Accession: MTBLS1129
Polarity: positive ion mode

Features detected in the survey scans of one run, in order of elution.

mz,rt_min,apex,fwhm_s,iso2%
274.137,3.05,5.5e3,3,-
220.023,3.05,3.0e3,29,-
168.023,3.05,2.6e3,49,-
245.914,3.05,2.4e3,2,-
257.975,3.05,8.1e3,4,-
272.933,3.06,9.7e3,66,-
523.794,3.06,2.5e3,2,-
256.954,3.06,3.1e3,8,-
270.208,3.06,2.6e3,3,-
540.039,3.07,3.9e3,5,-
540.294,3.07,3.1e3,3,-
481.229,3.08,3.5e3,3,-
484.245,3.08,4.0e3,3,-
664.841,3.08,3.5e3,2,-
491.730,3.08,3.0e3,3,-
271.920,3.09,2.7e3,4,-
241.995,3.09,2.7e3,6,-
257.979,3.09,7.9e3,3,-
556.990,3.09,6.1e3,3,-
652.412,3.09,3.6e3,3,-
539.787,3.10,3.3e3,5,-
326.067,3.10,2.7e3,3,-
491.253,3.10,2.5e3,3,-
628.311,3.10,2.4e3,2,-
301.076,3.10,2.7e3,119,-
719.380,3.10,2.4e3,4,-
824.415,3.11,4.7e3,3,-
628.303,3.11,2.3e3,4,-
726.338,3.11,7.7e3,3,-
497.211,3.11,3.0e3,3,-
282.903,3.12,3.7e3,2,-
970.495,3.12,2.3e3,2,-
470.761,3.13,1.6e4,2,-
272.933,3.13,9.7e3,66,-
422.552,3.13,2.8e3,2,-
633.317,3.13,2.3e3,3,-
274.965,3.13,3.1e3,6,-
696.431,3.14,2.4e3,2,-
273.166,3.14,1.6e4,4,-
229.142,3.15,1.3e4,2,-
713.685,3.15,1.1e4,2,-
545.256,3.15,2.5e3,3,-
258.130,3.15,2.4e3,9,-
217.107,3.15,6.9e3,3,-
559.342,3.15,3.0e3,3,-
791.859,3.15,2.7e3,3,-
723.675,3.15,2.6e3,2,-
904.884,3.16,1.5e4,2,-
616.242,3.16,8.3e3,2,-
711.026,3.16,6.8e3,2,-
923.856,3.16,4.9e3,2,-
518.281,3.16,4.4e3,3,-
690.706,3.16,3.9e3,3,-
915.877,3.16,3.3e3,2,-
690.360,3.16,3.2e3,3,-
628.895,3.16,3.1e3,2,-
968.914,3.16,2.5e3,3,-
518.028,3.16,3.6e3,2,-
875.219,3.16,3.1e3,3,-
460.253,3.16,3.0e3,2,-
173.079,3.16,2.5e3,4,-
219.896,3.16,2.3e3,13,-
358.712,3.17,4.8e3,2,-
874.809,3.17,2.7e3,3,-
875.411,3.17,2.2e3,4,-
875.017,3.17,3.2e3,3,-
241.105,3.18,9.5e3,3,-
168.026,3.19,2.2e3,3,-
863.803,3.19,2.3e3,2,-
863.607,3.19,2.2e3,3,-
344.874,3.20,3.6e3,95,-
574.310,3.20,3.0e3,2,-
574.059,3.20,2.4e3,3,-
735.069,3.21,3.4e3,3,-
188.068,3.21,3.0e3,4,-
162.008,3.21,2.5e3,52,-
236.995,3.22,3.1e3,3,-
249.915,3.22,2.3e3,3,-
854.812,3.22,9.3e3,2,-
619.344,3.22,7.7e3,2,-
855.009,3.22,7.2e3,3,-
854.610,3.22,7.0e3,3,-
855.211,3.22,5.4e3,3,-
282.907,3.22,3.8e3,10,-
854.407,3.22,3.2e3,3,-
256.954,3.22,2.8e3,3,-
329.150,3.22,2.3e3,3,-
565.801,3.23,3.0e3,2,-
862.400,3.23,2.6e3,3,-
672.440,3.23,2.5e3,2,-
431.709,3.24,6.5e3,2,-
843.610,3.24,5.7e3,2,-
843.205,3.24,5.1e3,3,-
145.006,3.24,2.6e3,3,-
843.006,3.24,2.5e3,2,-
843.408,3.24,6.8e3,3,-
843.804,3.24,3.8e3,3,-
633.341,3.24,3.2e3,3,-
633.540,3.24,2.7e3,3,-
791.419,3.24,2.7e3,3,-
844.006,3.24,2.2e3,3,-
817.794,3.25,2.5e3,3,-
215.049,3.25,8.9e3,3,-
645.593,3.25,5.7e3,3,-
645.344,3.25,4.3e3,2,-
472.023,3.25,4.3e3,3,-
860.448,3.25,3.5e3,3,-
411.004,3.25,3.2e3,3,-
860.116,3.25,2.6e3,2,-
271.913,3.25,2.4e3,3,-
339.046,3.26,1.6e4,3,9
450.039,3.26,8.9e3,3,12
367.041,3.26,3.4e3,3,-
817.594,3.26,2.4e3,2,-
259.203,3.26,1.1e4,3,-
901.033,3.26,4.2e3,3,-
622.344,3.26,3.4e3,2,-
900.832,3.27,3.5e3,2,-
932.250,3.27,3.0e3,3,-
901.233,3.27,2.5e3,2,-
932.450,3.27,2.3e3,3,-
931.856,3.27,2.9e3,2,-
900.634,3.27,2.6e3,3,-
145.001,3.27,2.5e3,5,-
676.598,3.28,3.7e3,3,-
676.343,3.28,2.7e3,3,-
258.133,3.28,2.2e3,7,-
553.531,3.28,1.1e4,3,-
738.369,3.28,5.1e3,4,-
739.155,3.28,2.5e3,3,-
245.914,3.28,2.5e3,17,-
591.730,3.28,2.3e3,2,-
553.781,3.29,1.3e4,3,-
272.933,3.29,9.4e3,5,-
203.063,3.29,8.0e3,4,-
737.703,3.29,6.2e3,3,-
631.092,3.29,2.3e3,3,-
315.075,3.30,3.5e3,3,-
631.335,3.30,2.4e3,2,-
732.581,3.32,3.1e3,2,-
976.110,3.32,2.4e3,2,-
285.131,3.32,8.0e3,3,-
369.146,3.32,3.4e3,3,-
869.611,3.32,2.2e3,3,-
651.055,3.33,1.2e4,2,-
185.115,3.33,1.0e4,2,-
830.509,3.33,5.9e3,4,-
779.793,3.33,4.4e3,5,-
987.225,3.33,3.2e3,2,-
869.814,3.33,2.9e3,2,-
849.861,3.33,2.9e3,2,-
725.013,3.33,2.8e3,3,-
870.011,3.33,2.4e3,3,-
846.168,3.33,1.5e4,4,-
939.959,3.33,1.0e4,4,-
939.740,3.33,8.0e3,5,-
987.726,3.33,7.7e3,3,-
987.470,3.33,7.4e3,2,-
830.678,3.33,4.6e3,3,-
988.223,3.33,4.1e3,3,-
714.897,3.33,3.2e3,2,-
906.100,3.33,3.1e3,3,-
247.086,3.33,2.8e3,3,-
850.064,3.33,2.7e3,3,-
154.004,3.33,2.5e3,54,-
840.831,3.33,2.3e3,3,-
857.772,3.33,2.2e3,3,-
769.423,3.34,1.6e4,4,-
705.476,3.34,9.6e3,1,-
272.936,3.34,9.2e3,5,-
846.369,3.34,7.4e3,4,-
779.522,3.34,5.1e3,3,-
712.078,3.34,3.8e3,3,-
906.007,3.34,3.6e3,3,-
952.406,3.34,3.0e3,3,-
846.573,3.34,2.9e3,3,-
779.889,3.34,2.6e3,3,-
659.824,3.34,2.3e3,6,-
472.276,3.34,2.3e3,3,-
614.836,3.34,2.2e3,3,-
846.270,3.34,1.0e4,3,-
779.614,3.34,5.5e3,4,-
709.729,3.34,3.5e3,3,-
903.010,3.34,3.0e3,3,-
952.520,3.34,3.0e3,5,-
715.509,3.34,2.7e3,2,-
712.222,3.34,2.7e3,3,-
858.605,3.34,2.6e3,2,-
858.415,3.34,2.5e3,3,-
952.741,3.34,2.4e3,5,-
993.212,3.34,2.4e3,5,-
764.550,3.34,2.2e3,2,-
939.849,3.35,1.1e4,4,-
779.706,3.35,5.1e3,4,-
672.350,3.35,3.6e3,3,-
709.942,3.35,2.7e3,3,-
996.513,3.35,2.5e3,3,-
241.995,3.35,2.3e3,5,-
240.150,3.35,1.4e4,2,-
705.394,3.35,1.3e4,2,-
118.065,3.35,5.9e3,7,-
709.869,3.35,3.8e3,3,-
203.034,3.35,2.5e3,4,-
236.070,3.35,2.2e3,3,-
940.066,3.36,1.1e4,6,-
939.628,3.36,4.4e3,4,-
827.844,3.36,4.4e3,4,-
940.405,3.36,3.0e3,6,-
738.385,3.36,2.7e3,3,-
940.181,3.36,9.0e3,6,-
940.296,3.36,5.4e3,7,-
536.284,3.36,3.4e3,2,-
678.849,3.36,2.5e3,2,-
594.294,3.37,7.4e3,3,-
792.059,3.37,4.2e3,3,-
942.392,3.37,1.1e4,2,-
594.546,3.37,1.0e4,3,-
641.248,3.37,5.2e3,3,-
257.135,3.37,4.4e3,4,-
888.003,3.37,3.1e3,3,-
999.002,3.38,4.3e3,3,-
341.130,3.38,2.7e3,3,-
998.691,3.38,8.9e3,3,-
888.111,3.38,2.3e3,2,-
887.892,3.39,4.0e3,3,-
819.689,3.39,8.6e3,3,-
655.956,3.39,7.9e3,2,-
656.352,3.39,5.3e3,3,-
819.437,3.39,5.1e3,3,-
655.756,3.39,4.6e3,2,-
829.422,3.39,2.6e3,3,-
663.745,3.39,2.3e3,2,-
271.913,3.39,2.2e3,3,-
656.159,3.40,6.4e3,2,-
998.936,3.40,6.3e3,3,-
933.002,3.41,4.5e3,3,-
991.062,3.41,3.1e3,4,-
991.314,3.42,4.9e3,2,-
991.441,3.42,3.7e3,3,-
830.455,3.42,2.5e3,2,-
282.903,3.42,3.8e3,7,-
271.916,3.42,2.3e3,2,-
779.609,3.42,2.2e3,3,-
203.063,3.43,9.4e3,3,-
388.192,3.43,6.5e3,2,-
805.187,3.43,3.1e3,3,-
805.393,3.43,2.9e3,3,-
805.383,3.44,3.1e3,2,-
805.594,3.44,2.5e3,3,-
145.002,3.44,2.4e3,6,-
707.952,3.45,3.3e3,3,-
241.995,3.45,2.6e3,4,-
256.951,3.46,3.1e3,2,-
311.173,3.47,1.0e4,3,-
835.150,3.47,8.2e3,3,-
256.954,3.47,3.2e3,14,-
218.977,3.47,2.9e3,4,-
904.828,3.47,2.4e3,2,-
775.426,3.48,1.2e4,2,-
775.572,3.48,9.2e3,4,-
678.629,3.48,6.4e3,2,-
904.577,3.48,5.1e3,3,-
835.385,3.48,4.0e3,3,-
904.745,3.48,3.9e3,3,-
834.997,3.48,9.2e3,3,-
904.495,3.48,6.1e3,4,-
904.661,3.48,4.5e3,2,-
229.139,3.48,4.3e3,4,-
986.543,3.48,2.9e3,3,-
304.249,3.49,9.8e3,2,-
118.122,3.49,6.3e3,7,-
725.559,3.49,2.4e3,9,-
678.756,3.49,2.8e3,3,-
168.024,3.49,2.6e3,54,-
272.933,3.50,9.8e3,16,-
331.210,3.50,7.8e3,4,-
98.984,3.51,4.8e3,3,-
183.078,3.51,3.1e3,2,-
205.059,3.51,2.2e3,3,-
318.879,3.52,8.4e3,1,-
231.908,3.52,7.0e3,88,-
280.098,3.52,5.7e3,2,-
100.112,3.52,4.7e3,2,-
165.981,3.52,2.7e3,4,-
239.966,3.53,1.1e4,29,-
185.022,3.53,7.1e3,37,-
236.999,3.53,3.0e3,9,-
686.937,3.53,2.7e3,3,-
171.150,3.54,9.9e3,3,-
687.131,3.54,2.8e3,3,-
687.336,3.54,2.4e3,2,-
827.844,3.54,2.3e3,4,-
712.047,3.55,8.7e3,2,-
145.003,3.55,2.3e3,3,-
256.951,3.55,3.0e3,3,-
711.183,3.55,2.7e3,2,-
203.034,3.55,2.6e3,26,-
245.914,3.55,2.4e3,3,-
847.709,3.56,1.0e4,3,-
678.372,3.56,1.0e4,3,-
686.161,3.56,5.4e3,3,-
857.701,3.56,4.4e3,2,-
686.362,3.56,4.3e3,3,-
176.554,3.56,3.2e3,90,-
710.989,3.56,2.3e3,2,-
678.972,3.56,1.3e4,3,-
679.174,3.56,7.0e3,3,-
857.447,3.56,3.8e3,3,-
689.874,3.56,3.5e3,3,-
686.562,3.56,3.5e3,3,-
648.770,3.56,3.3e3,3,-
685.963,3.56,2.8e3,2,-
835.075,3.56,2.3e3,3,-
689.881,3.57,3.0e3,3,-
689.626,3.57,2.3e3,3,-
257.975,3.57,6.7e3,3,-
815.431,3.57,2.9e3,3,-
199.188,3.58,3.7e3,127,-
209.201,3.58,2.8e3,3,-
219.899,3.60,2.8e3,11,-
695.880,3.60,9.5e3,2,-
714.855,3.60,4.4e3,3,-
760.656,3.60,4.4e3,2,-
760.909,3.60,4.1e3,2,-
476.906,3.60,3.8e3,2,-
613.343,3.60,3.0e3,2,-
723.721,3.60,2.5e3,4,-
970.419,3.60,2.3e3,3,-
890.652,3.60,2.2e3,2,-
894.648,3.61,6.3e3,2,-
236.168,3.61,5.1e3,5,-
706.869,3.61,3.8e3,3,-
837.591,3.61,3.0e3,3,-
236.999,3.61,3.0e3,9,-
760.412,3.61,2.6e3,2,-
697.992,3.61,2.2e3,2,-
894.898,3.61,6.7e3,2,-
894.398,3.61,3.3e3,2,-
837.796,3.61,2.9e3,2,-
904.383,3.61,2.4e3,2,-
885.163,3.61,2.3e3,3,-
149.060,3.62,1.5e4,3,-
295.049,3.62,4.4e3,3,-
904.137,3.62,2.4e3,3,-
217.104,3.62,6.8e3,3,-
199.131,3.62,4.9e3,1,-
759.564,3.62,2.7e3,3,-
126.989,3.63,4.1e3,23,-
646.322,3.63,1.4e4,3,-
656.059,3.63,2.9e3,3,-
656.314,3.63,2.7e3,3,-
861.425,3.64,6.7e3,3,-
703.573,3.64,6.1e3,21,-
312.152,3.64,3.8e3,3,-
874.413,3.64,2.9e3,3,-
245.914,3.64,2.3e3,8,-
709.443,3.64,2.3e3,2,-
257.975,3.64,6.7e3,4,-
661.514,3.64,4.9e3,3,-
736.397,3.64,3.9e3,3,-
371.264,3.64,3.8e3,21,-
282.907,3.64,3.7e3,6,-
661.312,3.65,5.0e3,2,-
826.384,3.65,4.5e3,2,-
661.714,3.65,3.8e3,3,-
736.646,3.65,3.3e3,2,-
661.118,3.65,3.2e3,3,-
234.203,3.65,2.9e3,3,-
826.137,3.65,2.6e3,2,-
786.760,3.65,2.3e3,2,-
788.679,3.65,2.2e3,2,-
234.206,3.65,3.3e3,3,-
788.926,3.65,3.0e3,2,-
921.699,3.65,2.3e3,3,-
272.933,3.66,9.5e3,35,-
731.455,3.66,2.3e3,2,-
147.040,3.66,2.2e3,5,-
921.900,3.66,2.2e3,3,-
768.420,3.66,2.2e3,3,-
249.918,3.67,2.3e3,8,-
241.995,3.67,2.2e3,4,-
165.046,3.67,4.3e3,81,-
917.082,3.67,3.4e3,3,-
764.740,3.67,2.4e3,3,-
704.576,3.67,2.4e3,22,-
218.977,3.67,2.3e3,3,-
884.274,3.68,1.2e4,3,-
885.282,3.68,1.1e4,3,-
892.263,3.68,6.9e3,3,-
892.066,3.68,5.7e3,3,-
743.558,3.68,5.1e3,3,-
916.886,3.68,3.4e3,3,-
917.288,3.68,3.1e3,2,-
891.863,3.68,2.4e3,2,-
892.869,3.68,2.4e3,3,-
764.254,3.68,2.2e3,3,-
737.069,3.68,1.0e4,3,-
743.726,3.68,7.1e3,3,-
892.469,3.68,6.2e3,3,-
342.080,3.68,4.2e3,3,-
